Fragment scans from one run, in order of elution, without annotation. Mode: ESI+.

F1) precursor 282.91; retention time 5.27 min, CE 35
241.8690 | 1.00
247.2379 | 0.03
265.3179 | 0.05

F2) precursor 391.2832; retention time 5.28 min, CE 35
119.9598 | 0.03
145.0026 | 0.05
148.9982 | 1.00
150.0514 | 0.62
168.1001 | 0.23
251.8059 | 0.04
260.7801 | 0.16
278.9137 | 0.49
280.0183 | 0.37
333.1109 | 0.05
336.1071 | 0.05
351.1003 | 0.05
379.0780 | 0.11

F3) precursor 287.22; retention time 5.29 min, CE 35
201.1805 | 0.05
217.1448 | 0.03
224.8106 | 0.06
245.8606 | 1.00
246.9435 | 0.05
259.2709 | 0.07
269.2538 | 0.10
269.9343 | 0.04

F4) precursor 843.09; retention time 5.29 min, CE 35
449.7057 | 1.00
743.5292 | 0.53
763.2164 | 0.17
835.2411 | 0.67

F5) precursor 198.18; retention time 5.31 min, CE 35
68.9867 | 0.06
70.9969 | 0.04
78.8736 | 0.05
82.8881 | 0.16
84.8759 | 0.04
85.9183 | 0.06
94.8872 | 0.06
96.8711 | 0.20
106.9601 | 0.14
110.9547 | 0.15
120.9935 | 0.09
128.0655 | 0.09
142.0659 | 0.05
157.0183 | 1.00
179.8749 | 0.10

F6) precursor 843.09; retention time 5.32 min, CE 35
602.9025 | 1.00
825.4252 | 0.59
830.3450 | 0.97

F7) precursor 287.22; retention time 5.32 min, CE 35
199.1415 | 0.04
224.8914 | 0.12
245.8881 | 1.00
246.7230 | 0.03
263.7328 | 0.10
269.2539 | 0.06

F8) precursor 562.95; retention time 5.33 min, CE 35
225.1113 | 0.10
348.3618 | 0.34
419.1024 | 0.89
436.4963 | 0.89
445.1014 | 0.14
516.8340 | 0.42
519.8744 | 0.29
545.4893 | 1.00

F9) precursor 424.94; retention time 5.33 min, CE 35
204.9149 | 0.34
279.3005 | 0.30
362.9860 | 0.49
378.1053 | 0.13
383.8941 | 0.84
402.2223 | 0.30
406.8375 | 1.00
408.1634 | 0.63
409.1596 | 0.38

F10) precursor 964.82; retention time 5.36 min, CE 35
321.1080 | 0.80
852.6118 | 1.00

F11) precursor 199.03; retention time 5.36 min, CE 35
83.0009 | 0.09
95.0954 | 0.04
97.0627 | 0.05
99.9570 | 0.07
106.9048 | 0.04
108.9343 | 0.07
110.8657 | 0.13
120.9899 | 0.16
139.9914 | 0.04
157.0968 | 0.12
158.0092 | 1.00
170.9915 | 0.04
181.0725 | 0.03

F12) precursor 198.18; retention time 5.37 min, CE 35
66.8805 | 0.09
71.8953 | 0.10
78.9177 | 0.16
81.0227 | 0.11
82.9085 | 0.30
85.9561 | 0.11
93.0064 | 0.16
94.9907 | 0.29
96.9525 | 0.44
99.9903 | 0.11
107.0063 | 0.45
110.9007 | 0.10
121.0950 | 0.32
125.0740 | 0.24
128.0199 | 0.13
156.8809 | 1.00
180.1283 | 0.10
181.0968 | 0.13

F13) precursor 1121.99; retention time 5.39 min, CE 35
666.4680 | 0.07
667.2645 | 0.04
678.6884 | 0.03
758.0783 | 0.04
765.6187 | 0.05
778.1644 | 0.10
779.3690 | 0.06
789.7330 | 0.08
859.1140 | 0.04
878.1243 | 0.42
878.9567 | 0.10
890.1150 | 0.35
891.1040 | 0.12
990.1146 | 1.00
990.9635 | 0.07

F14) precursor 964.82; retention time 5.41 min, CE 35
513.0394 | 0.39
933.4323 | 1.00
950.9688 | 0.49

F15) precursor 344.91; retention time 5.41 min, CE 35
255.1320 | 0.11
270.9323 | 0.32
273.7265 | 0.20
295.1830 | 0.31
303.9108 | 0.42
323.9971 | 0.46
327.0480 | 1.00

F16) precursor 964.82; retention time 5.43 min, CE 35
469.7700 | 1.00

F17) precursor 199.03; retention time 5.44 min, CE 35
69.0159 | 0.06
74.0266 | 0.04
80.9818 | 0.04
93.0217 | 0.04
95.0714 | 0.08
96.9544 | 0.14
107.0725 | 0.05
111.0335 | 0.10
113.9751 | 0.06
121.0324 | 0.09
135.1379 | 0.07
157.9730 | 1.00
162.9780 | 0.06
180.1174 | 0.04
181.2196 | 0.11

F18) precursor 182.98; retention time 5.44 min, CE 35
88.9680 | 0.05
98.9372 | 0.08
100.0292 | 0.05
105.0670 | 0.34
123.0094 | 1.00
139.1178 | 0.33
147.1411 | 0.06
155.0550 | 0.04
159.8090 | 0.81
165.1652 | 0.79

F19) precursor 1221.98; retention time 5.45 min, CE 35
666.0857 | 0.03
673.0965 | 0.04
766.2146 | 0.06
778.1846 | 0.09
878.2913 | 0.14
879.1434 | 0.04
890.2435 | 0.08
978.0432 | 0.15
990.0645 | 0.54
1069.9775 | 0.03
1089.9906 | 1.00
1090.9873 | 0.19

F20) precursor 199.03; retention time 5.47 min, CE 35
71.8964 | 0.04
81.0404 | 0.08
82.9296 | 0.06
90.9725 | 0.04
97.0703 | 0.10
101.0655 | 0.05
109.9496 | 0.04
110.9280 | 0.23
121.1010 | 0.04
155.0379 | 0.04
157.9187 | 1.00
171.1597 | 0.05

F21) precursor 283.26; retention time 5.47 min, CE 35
225.0828 | 0.04
241.8511 | 1.00
247.1788 | 0.12
265.2747 | 0.25

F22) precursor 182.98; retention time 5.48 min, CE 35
141.9017 | 1.00

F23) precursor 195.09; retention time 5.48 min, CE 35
88.8961 | 0.05
109.9429 | 0.04
132.8973 | 0.04
137.9425 | 1.00
139.0524 | 0.05
153.8531 | 0.12
163.1167 | 0.03
176.9790 | 0.05

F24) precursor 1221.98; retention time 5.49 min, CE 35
654.1833 | 0.05
777.9865 | 0.06
878.0558 | 0.17
879.0386 | 0.10
889.9658 | 0.12
914.4637 | 0.04
971.1500 | 0.04
977.9507 | 0.10
990.1195 | 0.29
991.0072 | 0.08
1070.2024 | 0.04
1090.0555 | 1.00
1091.2325 | 0.05
1159.3035 | 0.04

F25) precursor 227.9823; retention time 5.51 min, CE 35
186.8727 | 1.00

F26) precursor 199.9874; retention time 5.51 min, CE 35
158.8699 | 1.00

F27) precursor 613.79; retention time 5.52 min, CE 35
260.2664 | 0.25
507.4147 | 0.18
524.0477 | 0.21
541.8410 | 0.13
555.3258 | 0.31
567.2988 | 0.28
580.2888 | 0.21
596.1276 | 1.00
603.7459 | 0.29

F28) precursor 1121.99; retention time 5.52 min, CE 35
678.2035 | 0.05
766.0419 | 0.08
777.9719 | 0.16
778.6288 | 0.03
790.1293 | 0.10
791.2164 | 0.03
877.8999 | 0.34
879.2739 | 0.09
889.9948 | 0.35
970.0583 | 0.07
990.0940 | 1.00
991.1697 | 0.14
1103.2747 | 0.04

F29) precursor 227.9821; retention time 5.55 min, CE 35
186.9248 | 1.00

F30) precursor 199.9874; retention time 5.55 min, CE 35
158.8249 | 1.00

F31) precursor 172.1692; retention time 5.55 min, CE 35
130.8528 | 1.00
148.8926 | 0.05
153.9204 | 0.15

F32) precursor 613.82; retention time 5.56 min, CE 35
331.5007 | 1.00
356.5488 | 0.51
386.6094 | 0.12

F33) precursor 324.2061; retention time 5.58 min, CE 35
212.0920 | 0.04
268.1559 | 1.00

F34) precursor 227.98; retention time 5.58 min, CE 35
186.8558 | 1.00

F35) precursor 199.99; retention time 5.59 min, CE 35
158.9040 | 1.00

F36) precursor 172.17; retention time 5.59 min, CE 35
130.8412 | 1.00
154.1090 | 0.22
155.1226 | 0.04

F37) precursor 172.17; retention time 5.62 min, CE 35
130.8687 | 1.00
154.0912 | 0.16

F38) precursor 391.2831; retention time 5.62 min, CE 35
148.9323 | 1.00
149.9520 | 0.41
166.9205 | 0.35
168.0418 | 0.10
261.1304 | 0.20
278.8476 | 0.38
279.9584 | 0.40
302.1898 | 0.05
302.9114 | 0.07
303.8709 | 0.04
323.7287 | 0.05
338.0688 | 0.06

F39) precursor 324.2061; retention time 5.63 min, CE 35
268.0967 | 0.25
269.1539 | 1.00
283.8578 | 0.03

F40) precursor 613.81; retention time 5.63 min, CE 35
242.8211 | 0.24
269.2755 | 0.26
434.0331 | 0.36
495.0410 | 0.86
529.3251 | 0.46
534.7538 | 0.38
573.0224 | 0.39
590.3741 | 1.00
593.1303 | 0.74
603.0311 | 0.32

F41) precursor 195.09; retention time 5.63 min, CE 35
89.0833 | 0.04
138.0283 | 1.00
150.8515 | 0.03
153.8346 | 0.07
177.0192 | 0.08

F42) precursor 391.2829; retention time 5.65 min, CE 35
128.8636 | 0.08
144.8956 | 0.08
148.9563 | 1.00
150.0015 | 0.56
166.7929 | 0.30
167.9625 | 0.23
171.1204 | 0.08
278.8303 | 0.29
280.0349 | 0.93
346.8500 | 0.06
351.2184 | 0.11
369.1914 | 0.11
383.4419 | 0.04

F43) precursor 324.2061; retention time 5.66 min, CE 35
268.1626 | 0.22
269.1878 | 1.00

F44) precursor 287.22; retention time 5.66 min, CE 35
126.0818 | 0.05
127.0658 | 0.09
160.9489 | 0.11
174.8314 | 0.27
176.9478 | 0.05
187.1801 | 0.20
188.7881 | 0.06
189.9015 | 0.05
196.8971 | 0.06
198.9400 | 0.53
217.2232 | 0.06
223.0861 | 0.10
225.0875 | 0.43
245.8357 | 1.00
251.1440 | 0.05
251.8735 | 0.13
266.9544 | 0.07
269.0759 | 0.60

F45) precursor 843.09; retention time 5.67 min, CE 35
348.2629 | 0.85
797.5195 | 0.38
806.8150 | 0.56
834.2488 | 1.00

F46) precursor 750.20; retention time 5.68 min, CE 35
694.5901 | 0.84
702.8950 | 0.54
720.1795 | 1.00
727.9053 | 0.59
741.3071 | 0.58

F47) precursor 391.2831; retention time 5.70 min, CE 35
148.9978 | 1.00
150.0133 | 0.50
166.9369 | 0.34
167.9353 | 0.09
265.0480 | 0.04
279.0603 | 0.12
280.0214 | 0.55
306.2380 | 0.04
321.1534 | 0.06
333.0710 | 0.04
351.0642 | 0.07
366.9977 | 0.06
371.3466 | 0.03
379.2583 | 0.08
385.3512 | 0.08

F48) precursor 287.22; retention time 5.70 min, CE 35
148.9029 | 0.49
201.8132 | 0.15
217.2098 | 0.41
229.2016 | 0.17
246.2696 | 0.89
256.8423 | 0.34
269.2313 | 1.00

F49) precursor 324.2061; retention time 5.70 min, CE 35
268.3113 | 0.36
269.1724 | 1.00

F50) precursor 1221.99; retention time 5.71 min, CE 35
654.0547 | 0.04
666.4890 | 0.03
766.2097 | 0.07
777.9651 | 0.10
878.2144 | 0.06
890.0962 | 0.08
891.2057 | 0.05
978.0389 | 0.31
990.1415 | 0.71
1009.1118 | 0.03
1070.2322 | 0.09
1071.0815 | 0.06
1089.5208 | 0.03
1090.1411 | 1.00
1091.1318 | 0.08

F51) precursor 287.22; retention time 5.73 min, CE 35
111.0529 | 0.65
125.1507 | 0.33
150.1111 | 0.15
160.8134 | 0.27
207.0015 | 0.35
209.1148 | 0.42
223.0456 | 0.25
225.1107 | 0.16
227.1045 | 0.48
231.2704 | 0.19
242.9538 | 0.33
245.9213 | 1.00
246.8076 | 0.21
259.0698 | 0.41
269.2462 | 0.37

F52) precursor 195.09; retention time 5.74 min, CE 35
88.9693 | 0.07
136.1642 | 0.03
138.0234 | 1.00
150.9091 | 0.09
153.9576 | 0.10

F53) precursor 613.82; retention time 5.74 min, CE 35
356.2778 | 0.19
484.2741 | 0.19
503.0661 | 0.14
554.7884 | 1.00
560.9600 | 0.44
599.1229 | 0.44
609.0262 | 0.53

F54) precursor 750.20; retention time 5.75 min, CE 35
497.1390 | 0.70
691.7610 | 0.32
720.0615 | 0.66
729.3972 | 1.00

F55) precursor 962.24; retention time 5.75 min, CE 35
477.9323 | 0.20
656.5799 | 0.17
925.8647 | 0.42
943.0373 | 1.00

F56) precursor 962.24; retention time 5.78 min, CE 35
565.8614 | 0.18
856.6437 | 0.22
929.8527 | 0.92
934.5537 | 1.00

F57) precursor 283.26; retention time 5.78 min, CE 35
122.9620 | 0.17
135.0730 | 0.15
149.0443 | 0.21
156.8584 | 0.12
185.0414 | 0.11
191.0565 | 0.04
202.8828 | 0.03
213.2458 | 0.06
226.7511 | 0.03
241.9098 | 0.96
247.2692 | 0.06
265.2629 | 1.00

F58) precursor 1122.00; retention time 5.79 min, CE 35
546.0071 | 0.07
566.0831 | 0.04
765.9900 | 0.09
778.0147 | 0.48
779.7755 | 0.07
780.4479 | 0.06
878.0619 | 0.46
879.0303 | 0.16
890.0450 | 0.53
891.1653 | 0.09
990.0308 | 1.00
991.0406 | 0.16
1104.1620 | 0.08

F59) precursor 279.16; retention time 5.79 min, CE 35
149.0949 | 0.14
166.9718 | 0.29
204.8398 | 1.00
237.8234 | 0.14
252.0599 | 0.04
261.0255 | 0.06

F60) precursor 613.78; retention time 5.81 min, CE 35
387.3212 | 0.09
505.8858 | 0.07
523.0923 | 0.24
524.9403 | 0.09
532.5502 | 0.15
550.4481 | 0.32
570.5594 | 0.15
577.2990 | 0.05
586.8672 | 0.13
593.2392 | 0.10
595.9066 | 1.00
601.2094 | 0.20

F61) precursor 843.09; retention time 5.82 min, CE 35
705.0140 | 0.27
730.8209 | 0.21
757.7875 | 1.00

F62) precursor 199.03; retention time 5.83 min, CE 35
68.9205 | 0.09
78.9278 | 0.04
80.8829 | 0.06
83.0000 | 0.20
83.9273 | 0.04
93.0679 | 0.07
95.0446 | 0.05
96.9290 | 0.19
100.0486 | 0.05
106.9846 | 0.07
111.0290 | 0.25
120.9255 | 0.08
139.0128 | 0.04
142.1148 | 0.04
157.9655 | 1.00
163.1258 | 0.08
177.8559 | 0.06
181.1242 | 0.16

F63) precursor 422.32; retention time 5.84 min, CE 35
186.0605 | 0.06
279.2972 | 0.04
333.2969 | 0.05
365.9887 | 0.04
373.4229 | 0.07
380.7165 | 0.09
381.6548 | 0.09
386.3435 | 0.05
387.0877 | 0.04
390.9818 | 1.00
405.3320 | 0.20

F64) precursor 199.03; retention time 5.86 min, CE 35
81.0147 | 0.06
93.0123 | 0.11
95.0653 | 0.08
96.8771 | 0.10
106.9490 | 0.05
111.1461 | 0.08
157.9069 | 1.00
164.1464 | 0.04
180.9705 | 0.24

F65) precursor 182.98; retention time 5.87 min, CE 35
141.8366 | 1.00

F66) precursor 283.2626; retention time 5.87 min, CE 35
110.9216 | 0.16
121.0211 | 0.07
122.9678 | 0.18
135.1526 | 0.24
167.0642 | 0.06
168.8499 | 0.12
184.9797 | 0.05
191.1413 | 0.12
197.0217 | 0.05
213.0804 | 0.16
226.8492 | 0.07
237.2184 | 0.07
241.7555 | 1.00
247.0376 | 0.72
265.1760 | 0.86
266.2542 | 0.12
278.2863 | 0.10

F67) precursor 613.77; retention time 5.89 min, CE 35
470.0159 | 1.00

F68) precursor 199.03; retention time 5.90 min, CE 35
68.8801 | 0.06
74.0004 | 0.04
80.9428 | 0.08
82.8721 | 0.18
83.9766 | 0.04
93.0347 | 0.06
94.9018 | 0.07
95.9369 | 0.03
97.0496 | 0.18
107.0465 | 0.06
110.9658 | 0.16
124.9678 | 0.04
134.9994 | 0.03
138.0515 | 0.03
158.0005 | 1.00
180.2172 | 0.07
181.1153 | 0.14

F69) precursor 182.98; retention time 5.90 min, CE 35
141.8580 | 1.00

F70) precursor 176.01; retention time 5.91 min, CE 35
129.9412 | 0.29
134.9684 | 0.29
137.0482 | 0.09
148.0152 | 0.14
155.0975 | 0.18
157.9869 | 1.00

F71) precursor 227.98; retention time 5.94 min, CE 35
186.9241 | 1.00

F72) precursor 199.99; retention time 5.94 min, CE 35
158.8833 | 1.00

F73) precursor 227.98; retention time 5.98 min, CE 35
186.9066 | 1.00

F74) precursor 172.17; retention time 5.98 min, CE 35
126.1114 | 0.04
130.9174 | 1.00
148.9288 | 0.08
154.0566 | 0.13

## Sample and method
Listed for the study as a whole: food metagenome, blank sample
Instrument: LTQ-FT (Thermo Fisher Scientific)
Run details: food: Honey; organism: food metagenome
Project: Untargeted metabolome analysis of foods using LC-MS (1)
